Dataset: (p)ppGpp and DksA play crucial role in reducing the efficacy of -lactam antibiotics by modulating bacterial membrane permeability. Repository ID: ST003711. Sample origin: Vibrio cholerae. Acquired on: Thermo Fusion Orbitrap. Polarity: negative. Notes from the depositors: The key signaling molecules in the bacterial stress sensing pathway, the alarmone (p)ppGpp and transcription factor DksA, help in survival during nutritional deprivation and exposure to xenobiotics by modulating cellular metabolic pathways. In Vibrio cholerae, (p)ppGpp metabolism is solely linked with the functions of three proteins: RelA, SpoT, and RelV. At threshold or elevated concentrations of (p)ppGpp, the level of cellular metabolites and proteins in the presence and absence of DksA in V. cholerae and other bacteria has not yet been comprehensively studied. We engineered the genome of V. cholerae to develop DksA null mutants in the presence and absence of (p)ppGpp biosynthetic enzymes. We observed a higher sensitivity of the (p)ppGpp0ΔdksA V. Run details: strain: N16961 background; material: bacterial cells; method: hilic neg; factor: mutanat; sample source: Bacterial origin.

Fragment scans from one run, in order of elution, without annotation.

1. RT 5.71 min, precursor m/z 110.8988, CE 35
data <- data.frame(MZ = c(66.0345, 67.0389, 73.9770, 84.0669),
  ab = c(100, 81, 93, 95))

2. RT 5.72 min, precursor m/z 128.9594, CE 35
data <- data.frame(MZ = c(53.3636, 57.0341, 62.8370, 67.0789, 92.7201, 99.6874),
  ab = c(89, 92, 100, 86, 94, 91))

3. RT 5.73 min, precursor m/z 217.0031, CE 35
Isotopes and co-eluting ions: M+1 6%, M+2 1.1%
data <- data.frame(MZ = c(59.0135, 132.9811, 174.9920, 217.0030),
  ab = c(100, 3, 21, 7))

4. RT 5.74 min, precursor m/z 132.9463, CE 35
data <- data.frame(MZ = c(51.5200, 52.4416, 55.4375, 59.0135, 60.4320, 60.4610, 66.0898, 79.8208, 81.1640, 109.2959, 127.4895),
  ab = c(13, 14, 15, 100, 15, 15, 13, 14, 14, 16, 16))

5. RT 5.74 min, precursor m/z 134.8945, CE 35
data <- data.frame(MZ = c(59.0134, 92.0250, 99.9254, 129.0069, 134.8943),
  ab = c(37, 19, 37, 16, 100))

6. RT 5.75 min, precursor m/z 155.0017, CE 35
data <- data.frame(MZ = c(59.0135, 64.1536, 76.9695, 98.6413, 104.3580, 116.6213, 147.3316),
  ab = c(100, 1, 2, 1, 1, 1, 1))

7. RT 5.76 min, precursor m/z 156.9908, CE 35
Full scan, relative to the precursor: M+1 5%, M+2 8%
data <- data.frame(MZ = c(59.0135),
  ab = c(100))

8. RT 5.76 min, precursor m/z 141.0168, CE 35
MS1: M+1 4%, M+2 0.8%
data <- data.frame(MZ = c(59.0135),
  ab = c(100))

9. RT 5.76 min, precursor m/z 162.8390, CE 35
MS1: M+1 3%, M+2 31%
data <- data.frame(MZ = c(63.3022, 130.3419, 162.8387),
  ab = c(3, 4, 100))

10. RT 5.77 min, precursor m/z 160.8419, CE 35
data <- data.frame(MZ = c(59.0133, 60.0166, 72.8974, 72.9222, 160.8417),
  ab = c(6, 5, 4, 4, 100))

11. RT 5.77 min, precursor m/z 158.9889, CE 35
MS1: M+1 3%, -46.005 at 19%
data <- data.frame(MZ = c(59.0135, 60.0167, 61.0178, 97.0655, 143.8522),
  ab = c(100, 3, 6, 1, 1))

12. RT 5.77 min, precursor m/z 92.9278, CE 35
data <- data.frame(MZ = c(59.0134, 64.0063, 65.0140),
  ab = c(46, 49, 100))

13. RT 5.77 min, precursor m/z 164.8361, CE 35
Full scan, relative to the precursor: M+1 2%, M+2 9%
data <- data.frame(MZ = c(64.9060, 68.9569, 75.0083, 121.0289, 164.8355),
  ab = c(10, 10, 16, 44, 100))

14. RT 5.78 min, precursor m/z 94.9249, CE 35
data <- data.frame(MZ = c(66.3727, 69.0567, 72.5359),
  ab = c(88, 100, 94))

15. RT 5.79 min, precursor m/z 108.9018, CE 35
data <- data.frame(MZ = c(52.2508, 62.7301, 63.2852, 69.0623, 69.5838, 75.0283, 83.6421, 87.1389, 93.2353, 93.6927),
  ab = c(88, 80, 76, 100, 92, 74, 100, 86, 76, 95))

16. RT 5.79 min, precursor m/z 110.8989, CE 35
data <- data.frame(MZ = c(68.9747, 79.9228, 100.0098),
  ab = c(99, 100, 91))

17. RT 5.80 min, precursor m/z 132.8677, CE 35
data <- data.frame(MZ = c(59.0135, 88.9758, 108.9065, 132.8673),
  ab = c(100, 16, 17, 38))

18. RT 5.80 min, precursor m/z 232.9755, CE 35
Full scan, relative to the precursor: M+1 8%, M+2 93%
data <- data.frame(MZ = c(59.0135, 73.0169, 87.9506, 226.0124),
  ab = c(100, 10, 10, 9))

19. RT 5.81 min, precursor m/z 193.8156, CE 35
data <- data.frame(MZ = c(59.0775, 78.9059, 116.0098, 116.8691, 137.0918, 158.8462, 169.1864),
  ab = c(78, 67, 77, 70, 100, 92, 81))

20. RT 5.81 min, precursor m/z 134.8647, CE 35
data <- data.frame(MZ = c(57.9145, 59.0134, 92.0249, 98.9837, 99.9252, 107.0359, 109.9744, 119.9650, 134.8650),
  ab = c(39, 100, 63, 41, 87, 62, 46, 44, 91))

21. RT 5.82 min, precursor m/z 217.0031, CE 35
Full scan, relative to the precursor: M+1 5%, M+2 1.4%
data <- data.frame(MZ = c(59.0135, 174.9920, 194.8148, 214.1868, 217.0024),
  ab = c(100, 21, 3, 3, 7))

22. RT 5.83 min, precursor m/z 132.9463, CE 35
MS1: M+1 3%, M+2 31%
data <- data.frame(MZ = c(59.0135, 62.8887, 110.0220),
  ab = c(100, 13, 13))

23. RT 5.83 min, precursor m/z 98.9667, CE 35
data <- data.frame(MZ = c(59.4408, 60.4816, 60.9926, 61.4561, 71.1113, 94.7464),
  ab = c(36, 35, 100, 45, 35, 40))

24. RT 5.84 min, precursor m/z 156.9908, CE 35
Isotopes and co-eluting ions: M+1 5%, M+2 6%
data <- data.frame(MZ = c(59.0135),
  ab = c(100))

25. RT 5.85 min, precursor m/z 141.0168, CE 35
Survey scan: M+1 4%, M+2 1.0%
data <- data.frame(MZ = c(59.0135),
  ab = c(100))

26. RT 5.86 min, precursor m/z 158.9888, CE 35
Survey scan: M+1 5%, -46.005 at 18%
data <- data.frame(MZ = c(59.0135, 60.0167, 61.0178, 85.9305, 131.8284),
  ab = c(100, 2, 5, 1, 1))

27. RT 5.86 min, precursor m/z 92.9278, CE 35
data <- data.frame(MZ = c(59.0134, 64.0062, 65.0141),
  ab = c(100, 52, 100))

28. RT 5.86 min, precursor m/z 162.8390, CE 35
data <- data.frame(MZ = c(50.3980, 50.3995, 50.6772, 51.1706, 56.8000, 58.4338, 66.9747, 73.3564, 84.3143, 88.6621, 162.8385),
  ab = c(12, 15, 14, 17, 16, 13, 18, 14, 14, 17, 100))

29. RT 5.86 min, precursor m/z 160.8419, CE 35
data <- data.frame(MZ = c(59.0134, 60.0168, 62.0535, 160.8411),
  ab = c(47, 21, 19, 100))

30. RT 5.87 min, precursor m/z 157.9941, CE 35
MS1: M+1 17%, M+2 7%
data <- data.frame(MZ = c(59.0135, 60.0168, 136.8406),
  ab = c(100, 28, 1))

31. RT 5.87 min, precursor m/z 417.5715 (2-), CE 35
data <- data.frame(MZ = c(51.9847, 52.6045, 55.5186, 59.0133, 64.1690, 78.9587, 84.0598, 85.7932, 96.9692, 97.6005, 117.8136, 134.0468, 141.9514, 151.8752, 157.0308, 158.9247, 186.6947, 211.0005, 272.9573, 296.2866, 409.1200),
  ab = c(7, 6, 7, 16, 6, 100, 7, 7, 9, 6, 7, 40, 7, 6, 7, 13, 7, 7, 8, 7, 8))

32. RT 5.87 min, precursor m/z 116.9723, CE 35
data <- data.frame(MZ = c(73.0292, 99.0084),
  ab = c(100, 7))

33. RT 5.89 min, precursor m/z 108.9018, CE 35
data <- data.frame(MZ = c(56.7524, 62.2840, 67.8383, 74.5800, 75.7396),
  ab = c(85, 82, 76, 76, 100))

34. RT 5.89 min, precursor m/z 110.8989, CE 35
data <- data.frame(MZ = c(57.2636, 70.1457),
  ab = c(92, 100))

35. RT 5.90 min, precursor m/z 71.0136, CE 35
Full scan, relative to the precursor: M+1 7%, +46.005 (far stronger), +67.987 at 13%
data <- data.frame(MZ = c(55.9946),
  ab = c(100))

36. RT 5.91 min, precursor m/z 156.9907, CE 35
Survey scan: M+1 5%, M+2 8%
data <- data.frame(MZ = c(59.0135),
  ab = c(100))

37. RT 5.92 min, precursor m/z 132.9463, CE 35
data <- data.frame(MZ = c(59.0135, 70.0159, 102.9367),
  ab = c(100, 25, 19))

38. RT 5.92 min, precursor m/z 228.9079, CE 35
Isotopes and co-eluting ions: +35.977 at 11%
data <- data.frame(MZ = c(57.8990, 59.0133, 92.9276, 154.9745, 165.0766, 192.0929),
  ab = c(78, 86, 86, 100, 69, 69))

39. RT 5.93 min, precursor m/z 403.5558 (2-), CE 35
data <- data.frame(MZ = c(78.9587, 96.9692, 134.0468, 135.0499, 158.9249, 174.9799, 211.0009, 272.9567, 315.0228, 336.0279, 339.0781, 346.0552, 357.0883, 381.0889, 382.5498, 399.0991, 403.5547, 408.0108, 461.0547, 686.1410, 728.1508, 729.1531),
  ab = c(100, 8, 45, 2, 12, 4, 7, 6, 6, 5, 10, 4, 5, 6, 3, 3, 2, 5, 4, 4, 9, 3))

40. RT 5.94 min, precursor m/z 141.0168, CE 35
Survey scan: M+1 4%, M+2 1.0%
data <- data.frame(MZ = c(59.0135),
  ab = c(100))

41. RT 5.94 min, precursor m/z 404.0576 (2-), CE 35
data <- data.frame(MZ = c(78.9587, 96.9692, 134.0468, 135.0500, 158.9249, 174.9798, 208.0374, 211.0009, 272.9569, 315.0229, 336.0282, 339.0780, 346.0551, 357.0889, 381.0885, 382.5500, 399.0980, 408.0106, 461.0556, 686.1396, 728.1512, 729.1539),
  ab = c(100, 7, 42, 3, 13, 4, 2, 6, 5, 3, 3, 6, 3, 4, 4, 2, 3, 4, 3, 2, 5, 2))

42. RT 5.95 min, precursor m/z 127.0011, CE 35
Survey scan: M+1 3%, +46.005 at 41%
data <- data.frame(MZ = c(53.2620, 56.2310, 57.8511, 58.3853, 58.5907, 59.0135, 65.8655, 70.8306, 94.2440, 96.6170, 105.3174, 112.5178),
  ab = c(6, 5, 6, 6, 6, 100, 6, 5, 7, 5, 6, 6))

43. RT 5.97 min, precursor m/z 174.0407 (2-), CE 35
data <- data.frame(MZ = c(50.3108, 50.6348, 52.4610, 58.0295, 59.0136, 62.6087, 67.1104, 71.0133, 86.0607, 88.0400, 96.9928, 112.0397, 114.0191, 115.0031, 128.0346, 130.0506, 156.0296, 165.6119, 171.3871, 174.0402, 280.3970, 304.6270),
  ab = c(3, 3, 4, 35, 14, 3, 3, 7, 3, 100, 3, 13, 14, 10, 13, 21, 7, 3, 3, 16, 3, 3))

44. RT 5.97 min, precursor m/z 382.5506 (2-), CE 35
data <- data.frame(MZ = c(78.9587, 96.9692, 108.9013, 134.0467, 135.0499, 158.9247, 173.5440, 174.9797, 191.0109, 208.0374, 211.0005, 254.9464, 272.9568, 315.0231, 339.0778, 346.0544, 357.0880, 408.0109, 419.0439, 631.0504, 686.1414, 687.1409),
  ab = c(100, 9, 2, 48, 2, 13, 2, 4, 2, 3, 6, 2, 6, 7, 12, 4, 10, 3, 6, 2, 11, 4))

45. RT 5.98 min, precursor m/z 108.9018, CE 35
data <- data.frame(MZ = c(56.7388, 60.9902, 67.2964, 75.1453, 78.2757, 104.1311),
  ab = c(85, 94, 79, 92, 99, 100))

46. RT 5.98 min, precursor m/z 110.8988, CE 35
data <- data.frame(MZ = c(50.2307, 51.2921, 55.4576, 76.0128, 86.3705, 87.8258, 89.3495, 99.0854, 103.2787),
  ab = c(100, 80, 81, 77, 84, 75, 80, 76, 82))

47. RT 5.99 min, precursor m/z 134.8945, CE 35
data <- data.frame(MZ = c(54.0570, 59.0135, 92.0250, 99.9252, 107.0358, 123.1007, 134.8941),
  ab = c(9, 20, 14, 31, 10, 10, 100))

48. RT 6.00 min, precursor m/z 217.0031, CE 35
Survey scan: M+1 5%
data <- data.frame(MZ = c(59.0135, 138.9950, 174.9920, 217.0024),
  ab = c(100, 4, 22, 7))

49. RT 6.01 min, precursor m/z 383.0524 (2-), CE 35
data <- data.frame(MZ = c(78.9587, 96.9692, 107.0357, 110.8984, 134.0468, 135.0497, 158.9248, 174.9796, 191.0106, 208.0372, 211.0010, 272.9567, 315.0228, 339.0779, 340.0796, 346.0553, 357.0888, 358.0926, 408.0097, 419.0442, 686.1412, 687.1434),
  ab = c(100, 8, 3, 2, 47, 3, 12, 4, 2, 2, 6, 6, 5, 12, 3, 3, 6, 2, 2, 6, 9, 4))

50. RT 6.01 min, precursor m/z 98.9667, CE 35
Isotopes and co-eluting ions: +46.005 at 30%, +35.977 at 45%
data <- data.frame(MZ = c(53.6471, 53.6847, 55.1578, 60.5952, 60.9928, 62.2064, 68.3542, 89.5729),
  ab = c(15, 17, 15, 17, 100, 16, 17, 15))

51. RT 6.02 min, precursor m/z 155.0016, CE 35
data <- data.frame(MZ = c(59.0135, 76.9694, 149.9867, 150.0001),
  ab = c(100, 2, 1, 1))

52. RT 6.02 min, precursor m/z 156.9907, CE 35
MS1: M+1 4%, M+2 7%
data <- data.frame(MZ = c(59.0135),
  ab = c(100))

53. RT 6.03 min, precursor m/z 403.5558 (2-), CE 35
data <- data.frame(MZ = c(78.9587, 96.9693, 134.0468, 158.9248, 173.5540, 174.9798, 211.0009, 272.9568, 315.0229, 336.0274, 339.0778, 346.0554, 357.0898, 381.0898, 382.5502, 399.0985, 408.0104, 419.0443, 461.0537, 686.1426, 728.1512, 729.1549),
  ab = c(100, 9, 42, 12, 2, 4, 7, 6, 5, 4, 6, 3, 5, 4, 3, 3, 4, 2, 4, 2, 6, 4))

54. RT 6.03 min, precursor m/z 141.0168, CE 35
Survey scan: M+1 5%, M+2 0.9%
data <- data.frame(MZ = c(59.0135),
  ab = c(100))

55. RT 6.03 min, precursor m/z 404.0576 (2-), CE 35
data <- data.frame(MZ = c(78.9587, 96.9692, 134.0468, 146.0454, 158.9248, 174.9798, 184.0016, 208.0375, 211.0007, 272.9570, 315.0226, 339.0782, 346.0551, 357.0885, 381.0895, 382.5500, 399.0995, 408.0108, 461.0552, 686.1407, 728.1511, 729.1541),
  ab = c(100, 8, 42, 8, 13, 4, 3, 3, 6, 5, 4, 8, 3, 4, 3, 3, 3, 4, 3, 3, 4, 3))

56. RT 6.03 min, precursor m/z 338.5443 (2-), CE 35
data <- data.frame(MZ = c(78.9587, 89.0240, 96.9692, 100.0398, 111.0196, 112.0400, 142.0504, 158.9249, 176.9353, 177.2543, 183.6156, 272.9569, 274.0930, 282.0377, 290.9675, 305.0181, 323.0286, 354.0594, 384.9844, 402.9935, 403.9971, 591.7979),
  ab = c(100, 36, 14, 17, 90, 6, 20, 67, 7, 7, 6, 11, 40, 9, 7, 7, 7, 15, 9, 37, 6, 6))

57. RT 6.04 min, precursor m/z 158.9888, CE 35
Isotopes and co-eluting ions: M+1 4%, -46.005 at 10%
data <- data.frame(MZ = c(59.0135, 60.0167, 61.0176, 74.0772, 99.0409, 110.8678, 116.9276),
  ab = c(100, 2, 4, 1, 1, 1, 2))

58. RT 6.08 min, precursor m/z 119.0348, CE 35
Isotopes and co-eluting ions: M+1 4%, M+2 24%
data <- data.frame(MZ = c(59.0135),
  ab = c(100))

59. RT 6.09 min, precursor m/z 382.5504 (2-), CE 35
data <- data.frame(MZ = c(50.2104, 53.6027, 54.5749, 58.2609, 78.9587, 91.6051, 96.9691, 118.3310, 134.0468, 158.9247, 211.0007, 321.2853, 325.3137, 339.0768, 357.0883, 375.5781, 387.4220, 419.0434, 540.7648, 669.9724, 686.1407, 763.7753),
  ab = c(4, 5, 4, 4, 100, 4, 8, 4, 42, 11, 8, 5, 5, 10, 6, 4, 4, 6, 5, 5, 11, 5))

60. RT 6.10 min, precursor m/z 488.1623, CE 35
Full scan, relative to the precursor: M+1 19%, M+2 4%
data <- data.frame(MZ = c(102.0557, 128.0349, 146.0454, 147.0487),
  ab = c(21, 24, 100, 2))

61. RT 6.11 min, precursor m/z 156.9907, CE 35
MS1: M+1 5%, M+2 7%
data <- data.frame(MZ = c(59.0135),
  ab = c(100))

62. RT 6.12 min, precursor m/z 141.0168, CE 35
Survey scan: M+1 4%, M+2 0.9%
data <- data.frame(MZ = c(59.0135),
  ab = c(100))

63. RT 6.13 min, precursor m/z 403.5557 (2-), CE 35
data <- data.frame(MZ = c(59.0135, 61.9880, 71.0135, 78.9587, 89.0241, 91.0282, 96.9596, 96.9691, 101.0239, 113.0241, 119.0344, 134.0468, 158.9247, 179.0555, 180.0591, 181.0600, 339.0771, 341.1092, 342.1121, 343.1132, 344.1154, 728.1481),
  ab = c(9, 100, 6, 31, 10, 3, 3, 5, 4, 2, 5, 13, 3, 3, 2, 4, 2, 4, 4, 35, 6, 2))
